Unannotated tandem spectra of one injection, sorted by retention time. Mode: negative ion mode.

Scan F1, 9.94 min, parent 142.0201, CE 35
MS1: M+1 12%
# m/z	INTENSITY
59.0135	100
60.0167	20
78.9267	6
91.8866	6
94.0002	8
130.9532	6

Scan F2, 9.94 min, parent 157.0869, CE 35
# m/z	INTENSITY
59.0135	100

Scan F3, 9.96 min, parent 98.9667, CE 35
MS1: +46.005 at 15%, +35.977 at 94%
# m/z	INTENSITY
57.9263	17
58.8963	18
59.0134	42
60.9926	100

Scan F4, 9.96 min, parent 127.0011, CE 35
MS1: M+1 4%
# m/z	INTENSITY
52.3271	13
59.0135	100
63.0086	13
63.2674	13
78.3912	12
79.8399	14
80.2773	14
83.2354	14
91.7795	13
101.0875	12
124.5350	13

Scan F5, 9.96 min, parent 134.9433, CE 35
# m/z	INTENSITY
59.0135	98
94.9961	62
99.9254	100
120.0158	64

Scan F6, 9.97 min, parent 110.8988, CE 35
# m/z	INTENSITY
64.9125	99
67.9466	100
97.9497	86

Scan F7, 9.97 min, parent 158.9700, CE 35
# m/z	INTENSITY
59.0135	100
61.0176	5

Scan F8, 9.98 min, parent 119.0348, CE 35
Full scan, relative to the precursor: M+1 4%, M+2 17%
# m/z	INTENSITY
59.0135	100

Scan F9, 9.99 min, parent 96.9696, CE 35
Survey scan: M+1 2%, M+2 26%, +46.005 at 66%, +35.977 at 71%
# m/z	INTENSITY
60.9928	100
61.9877	6
78.9587	85
89.9939	6

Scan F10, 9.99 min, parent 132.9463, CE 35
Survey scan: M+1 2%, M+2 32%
# m/z	INTENSITY
59.0135	100
59.1236	16
71.0133	46
75.8293	15
90.7737	16
95.5754	16
115.0029	23

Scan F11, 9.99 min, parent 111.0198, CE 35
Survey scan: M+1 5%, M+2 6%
# m/z	INTENSITY
51.0784	52
63.0228	49
101.0133	52
111.0194	100

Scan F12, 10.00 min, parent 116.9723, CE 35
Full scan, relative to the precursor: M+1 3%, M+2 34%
# m/z	INTENSITY
59.0134	100
73.9388	49
81.0232	46
99.9256	46

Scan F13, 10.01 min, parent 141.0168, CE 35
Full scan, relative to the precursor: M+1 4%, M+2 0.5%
# m/z	INTENSITY
59.0135	100

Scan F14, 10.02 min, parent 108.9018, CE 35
# m/z	INTENSITY
50.7643	73
55.7554	78
59.3595	73
75.4929	89
87.9473	100
89.2344	88
104.1429	84

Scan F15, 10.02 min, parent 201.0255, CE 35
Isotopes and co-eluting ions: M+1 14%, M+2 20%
# m/z	INTENSITY
50.9000	12
52.9131	11
59.0135	100
190.0672	10

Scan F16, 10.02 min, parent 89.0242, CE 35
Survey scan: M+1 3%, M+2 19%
# m/z	INTENSITY
50.9801	52
59.0134	50
62.0418	42
71.9608	42
89.0239	100

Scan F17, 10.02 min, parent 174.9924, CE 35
# m/z	INTENSITY
50.6593	19
55.4515	23
59.0135	100
81.2493	21
112.2391	22
130.6599	19
131.0125	19
135.7633	21

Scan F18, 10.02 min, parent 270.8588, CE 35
# m/z	INTENSITY
59.0134	100
63.0863	43
120.1238	52
121.8411	52
139.9099	48
153.9363	44

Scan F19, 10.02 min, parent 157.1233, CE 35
# m/z	INTENSITY
59.0135	100

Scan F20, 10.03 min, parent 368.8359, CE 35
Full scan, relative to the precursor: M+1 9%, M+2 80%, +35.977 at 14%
# m/z	INTENSITY
59.0134	100
66.0737	76
83.0887	78
116.9718	89
119.0408	75
158.1933	78
172.8830	95
256.2554	83
304.0919	91

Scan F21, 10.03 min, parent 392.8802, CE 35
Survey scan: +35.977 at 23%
# m/z	INTENSITY
59.0134	100
100.8647	25
113.8514	27
149.0575	26
156.9906	34
187.1005	24
204.0510	25

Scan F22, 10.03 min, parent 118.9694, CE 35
# m/z	INTENSITY
59.0135	100

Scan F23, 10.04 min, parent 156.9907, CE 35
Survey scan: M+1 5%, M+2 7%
# m/z	INTENSITY
59.0135	100

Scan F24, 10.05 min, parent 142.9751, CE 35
# m/z	INTENSITY
59.0135	100
60.0168	4
80.9163	5
99.0059	3

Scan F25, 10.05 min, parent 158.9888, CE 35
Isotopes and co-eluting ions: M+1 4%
# m/z	INTENSITY
59.0135	100
60.9927	4
61.0176	6

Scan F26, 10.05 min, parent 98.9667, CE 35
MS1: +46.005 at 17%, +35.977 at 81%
# m/z	INTENSITY
50.3325	23
53.1965	24
57.1693	22
59.0133	44
60.9926	100
75.7554	23
79.1296	24
88.8069	29
93.7390	23

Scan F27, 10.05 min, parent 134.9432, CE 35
# m/z	INTENSITY
59.0134	100
130.1366	49

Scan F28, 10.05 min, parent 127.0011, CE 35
# m/z	INTENSITY
59.0136	100
60.9380	14
62.0725	10
75.0752	13
89.8981	12
94.9372	13
98.0865	14
102.9126	12

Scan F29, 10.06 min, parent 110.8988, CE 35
# m/z	INTENSITY
55.1711	100
57.5262	90
58.2170	96
60.0371	97
63.1525	88
64.1999	95
71.4755	89
72.5226	82
76.0184	99
77.1152	93
78.3286	97

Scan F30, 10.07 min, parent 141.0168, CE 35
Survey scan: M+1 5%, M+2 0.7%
# m/z	INTENSITY
59.0135	100

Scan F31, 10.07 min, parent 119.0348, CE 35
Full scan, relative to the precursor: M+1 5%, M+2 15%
# m/z	INTENSITY
59.0135	100

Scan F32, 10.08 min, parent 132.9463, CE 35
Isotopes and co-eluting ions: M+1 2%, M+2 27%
# m/z	INTENSITY
59.0135	100
60.1310	16
63.4488	17
67.1713	17
71.0134	46
115.0031	38

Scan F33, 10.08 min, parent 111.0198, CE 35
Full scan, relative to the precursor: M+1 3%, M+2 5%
# m/z	INTENSITY
52.0297	33
52.0879	34
58.1756	30
59.8917	29
60.5495	29
63.8326	32
69.5746	34
87.3577	31
111.0194	100

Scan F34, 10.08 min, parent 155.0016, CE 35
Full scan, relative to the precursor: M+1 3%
# m/z	INTENSITY
59.0135	100

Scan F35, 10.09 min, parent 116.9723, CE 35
# m/z	INTENSITY
52.6535	39
59.0134	100
67.3086	42
85.0686	42
89.6812	39
92.3169	41
99.9250	58

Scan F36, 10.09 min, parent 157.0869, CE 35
# m/z	INTENSITY
59.0135	100

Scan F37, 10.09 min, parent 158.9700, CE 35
# m/z	INTENSITY
59.0135	100
60.0167	4
61.0176	5

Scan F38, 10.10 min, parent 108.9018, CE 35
# m/z	INTENSITY
70.5292	100
79.7875	82
84.7729	76

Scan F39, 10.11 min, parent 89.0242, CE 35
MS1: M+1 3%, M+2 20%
# m/z	INTENSITY
72.0741	37
72.1062	28
87.1013	32
89.0239	100

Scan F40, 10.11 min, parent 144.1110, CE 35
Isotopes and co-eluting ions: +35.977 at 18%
# m/z	INTENSITY
61.9879	100
76.0677	35
79.0189	34
133.9014	36

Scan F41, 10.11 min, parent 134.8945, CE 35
# m/z	INTENSITY
57.8939	32
59.0133	96
129.9292	42
134.8940	100

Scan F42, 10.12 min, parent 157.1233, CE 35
# m/z	INTENSITY
59.0135	100

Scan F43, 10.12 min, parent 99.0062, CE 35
# m/z	INTENSITY
56.4415	27
57.7915	24
59.0134	56
60.9926	100
90.3956	25
97.2467	28

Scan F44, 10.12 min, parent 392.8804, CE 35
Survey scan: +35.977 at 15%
# m/z	INTENSITY
59.0135	100
128.0265	20
149.9985	24
156.9902	58
211.9315	20
381.1390	21

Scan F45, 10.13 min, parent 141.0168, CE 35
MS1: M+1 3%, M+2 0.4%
# m/z	INTENSITY
59.0135	100

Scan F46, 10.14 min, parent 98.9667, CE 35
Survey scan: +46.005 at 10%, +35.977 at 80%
# m/z	INTENSITY
52.1240	21
53.9312	18
55.1741	20
59.0133	33
60.9928	100
64.2961	19

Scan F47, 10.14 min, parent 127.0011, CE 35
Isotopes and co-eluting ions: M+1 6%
# m/z	INTENSITY
52.5414	19
55.4825	15
59.0135	100
61.9783	15
65.5220	16
66.1022	16
71.1438	16
79.1378	18
83.5239	16
116.2859	18
125.1136	18

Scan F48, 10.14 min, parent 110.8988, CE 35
# m/z	INTENSITY
51.6468	88
64.5164	88
76.6549	96
82.8735	96
89.4956	100
98.5843	100

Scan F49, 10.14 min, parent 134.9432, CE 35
# m/z	INTENSITY
58.9799	33
59.0133	100
99.9252	46
115.0005	32

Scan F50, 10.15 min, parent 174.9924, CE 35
# m/z	INTENSITY
51.0631	23
59.0134	100
81.9670	25
166.0691	24

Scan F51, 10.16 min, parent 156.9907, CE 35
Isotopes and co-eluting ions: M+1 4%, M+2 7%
# m/z	INTENSITY
59.0135	100

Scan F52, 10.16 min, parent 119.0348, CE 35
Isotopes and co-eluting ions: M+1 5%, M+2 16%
# m/z	INTENSITY
59.0135	100

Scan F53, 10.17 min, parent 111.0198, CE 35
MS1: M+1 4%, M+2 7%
# m/z	INTENSITY
62.9587	43
90.0209	48
98.1065	41
111.0196	100

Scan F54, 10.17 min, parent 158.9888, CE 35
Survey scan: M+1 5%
# m/z	INTENSITY
59.0135	100
61.0177	3

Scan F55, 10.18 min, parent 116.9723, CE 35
# m/z	INTENSITY
57.9349	32
59.0133	100
73.0289	39
75.0083	43

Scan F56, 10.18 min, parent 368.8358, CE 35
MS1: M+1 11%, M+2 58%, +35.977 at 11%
# m/z	INTENSITY
61.0747	39
84.0464	48
116.9719	83
132.9457	100
149.9810	57
149.9867	54
149.9991	63
150.0120	56
181.1023	49
331.1580	57

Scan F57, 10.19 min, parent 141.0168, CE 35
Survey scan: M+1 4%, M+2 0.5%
# m/z	INTENSITY
59.0135	100

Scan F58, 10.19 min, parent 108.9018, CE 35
# m/z	INTENSITY
50.8033	92
56.4987	87
60.2904	100
70.1010	91
82.7509	85
96.2090	89

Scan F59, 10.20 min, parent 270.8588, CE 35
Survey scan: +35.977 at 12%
# m/z	INTENSITY
59.0134	100
75.2206	44
76.4702	45
125.4041	53
173.5566	83

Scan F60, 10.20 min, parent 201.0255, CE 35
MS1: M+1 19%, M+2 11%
# m/z	INTENSITY
59.0135	100
78.0510	13
86.0766	12
102.0881	12
195.1770	11

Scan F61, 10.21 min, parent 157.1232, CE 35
# m/z	INTENSITY
59.0135	100

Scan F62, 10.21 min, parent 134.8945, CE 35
# m/z	INTENSITY
51.0048	41
59.0134	100
70.9420	43
83.0084	45
134.8941	76

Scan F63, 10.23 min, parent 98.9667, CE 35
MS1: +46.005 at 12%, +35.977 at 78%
# m/z	INTENSITY
53.0697	23
59.0134	48
60.9927	100
93.0868	20

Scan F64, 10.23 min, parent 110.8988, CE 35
# m/z	INTENSITY
56.3606	81
64.0258	86
76.0413	88
81.5662	100

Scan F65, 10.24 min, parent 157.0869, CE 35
# m/z	INTENSITY
59.0135	100

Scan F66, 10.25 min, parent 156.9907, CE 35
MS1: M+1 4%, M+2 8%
# m/z	INTENSITY
59.0135	100

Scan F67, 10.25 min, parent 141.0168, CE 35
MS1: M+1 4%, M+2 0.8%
# m/z	INTENSITY
59.0135	100

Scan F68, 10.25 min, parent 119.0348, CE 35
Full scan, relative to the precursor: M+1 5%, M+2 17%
# m/z	INTENSITY
59.0135	100

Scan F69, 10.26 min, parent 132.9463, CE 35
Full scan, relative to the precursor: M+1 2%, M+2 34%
# m/z	INTENSITY
59.0136	100
71.0134	39
95.0098	20
115.0031	30

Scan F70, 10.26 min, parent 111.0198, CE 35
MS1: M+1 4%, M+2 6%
# m/z	INTENSITY
62.1934	49
69.7496	48
81.4071	63
107.6106	58
111.0198	100

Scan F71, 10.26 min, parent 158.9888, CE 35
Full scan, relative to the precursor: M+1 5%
# m/z	INTENSITY
59.0135	100
61.0175	5

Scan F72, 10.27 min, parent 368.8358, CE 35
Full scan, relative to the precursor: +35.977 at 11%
# m/z	INTENSITY
92.0016	41
103.1047	45
108.0082	39
132.9458	100
136.9431	49
182.8151	46
188.1491	39
208.0298	43
334.2413	39

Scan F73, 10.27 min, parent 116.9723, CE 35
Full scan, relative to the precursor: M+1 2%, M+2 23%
# m/z	INTENSITY
59.0134	100
73.0291	88
73.0499	38
82.9780	35
106.9977	42

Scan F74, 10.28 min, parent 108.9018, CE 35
# m/z	INTENSITY
51.7936	77
55.7719	92
59.9111	84
66.3547	99
82.4322	83
85.4234	85
86.1519	100
107.2007	98

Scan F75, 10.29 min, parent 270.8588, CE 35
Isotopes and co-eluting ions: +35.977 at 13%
# m/z	INTENSITY
59.0135	100
86.0805	49
132.9458	61
267.2498	49

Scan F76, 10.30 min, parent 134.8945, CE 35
# m/z	INTENSITY
59.0134	91
78.0528	31
92.0248	35
111.9910	35
121.1421	36
134.8940	100

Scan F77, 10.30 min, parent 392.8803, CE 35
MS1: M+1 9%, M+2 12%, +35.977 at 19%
# m/z	INTENSITY
59.0135	100
66.0679	24
106.9304	23
156.9901	27
167.9147	24
188.9573	22

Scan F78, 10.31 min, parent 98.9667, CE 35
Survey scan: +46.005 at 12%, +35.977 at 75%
# m/z	INTENSITY
59.0134	60
60.3224	26
60.9926	100
62.7554	29
63.7490	26

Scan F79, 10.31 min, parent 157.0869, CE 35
# m/z	INTENSITY
59.0135	100

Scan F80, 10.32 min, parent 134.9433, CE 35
# m/z	INTENSITY
59.0135	100
62.9150	42
65.9742	47
78.0061	41
96.8708	44
99.9251	90
102.0817	42

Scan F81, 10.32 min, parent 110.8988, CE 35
# m/z	INTENSITY
52.7902	97
54.8519	97
63.0092	100
64.5430	89
65.1205	94
79.6188	96

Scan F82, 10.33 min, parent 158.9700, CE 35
# m/z	INTENSITY
59.0135	100
60.0168	6
60.9926	3
61.0176	6

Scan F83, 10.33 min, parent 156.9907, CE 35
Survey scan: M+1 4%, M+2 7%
# m/z	INTENSITY
59.0135	100

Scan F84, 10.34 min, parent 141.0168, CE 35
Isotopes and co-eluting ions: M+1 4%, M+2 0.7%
# m/z	INTENSITY
59.0135	100

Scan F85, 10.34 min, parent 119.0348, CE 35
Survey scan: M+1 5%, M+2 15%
# m/z	INTENSITY
59.0135	100

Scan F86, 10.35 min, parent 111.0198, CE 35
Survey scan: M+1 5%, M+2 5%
# m/z	INTENSITY
51.7621	35
64.3000	34
72.3747	34
75.3784	35
88.4458	46
93.7564	38
97.6306	37
103.8778	40
111.0195	100

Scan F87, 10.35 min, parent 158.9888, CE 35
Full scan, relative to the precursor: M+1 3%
# m/z	INTENSITY
59.0135	100
60.0168	4
61.0175	6

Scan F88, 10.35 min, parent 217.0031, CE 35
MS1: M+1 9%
# m/z	INTENSITY
53.3427	6
54.5324	6
59.0135	100
67.1875	6
68.7852	8
91.1788	6
94.3071	6
103.4545	7
118.7743	6
126.1921	7
149.3156	8
174.9919	21
176.9328	7

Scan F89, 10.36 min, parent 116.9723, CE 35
# m/z	INTENSITY
59.0133	100
60.4250	32
73.0291	49
82.8334	30
91.3381	34
91.9263	34

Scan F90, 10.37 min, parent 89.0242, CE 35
# m/z	INTENSITY
67.9693	33
89.0239	100

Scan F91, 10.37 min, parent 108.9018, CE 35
# m/z	INTENSITY
56.7983	70
59.9590	67
66.3325	76
71.0904	67
72.8255	78
83.9746	63
88.6364	85
92.2327	71
92.7642	70
98.2065	100

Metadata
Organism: Vibrio cholerae
Acquired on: Thermo Fusion Orbitrap
Strain: N16961 background
Material: bacterial cells
Method: hilic neg
Sample: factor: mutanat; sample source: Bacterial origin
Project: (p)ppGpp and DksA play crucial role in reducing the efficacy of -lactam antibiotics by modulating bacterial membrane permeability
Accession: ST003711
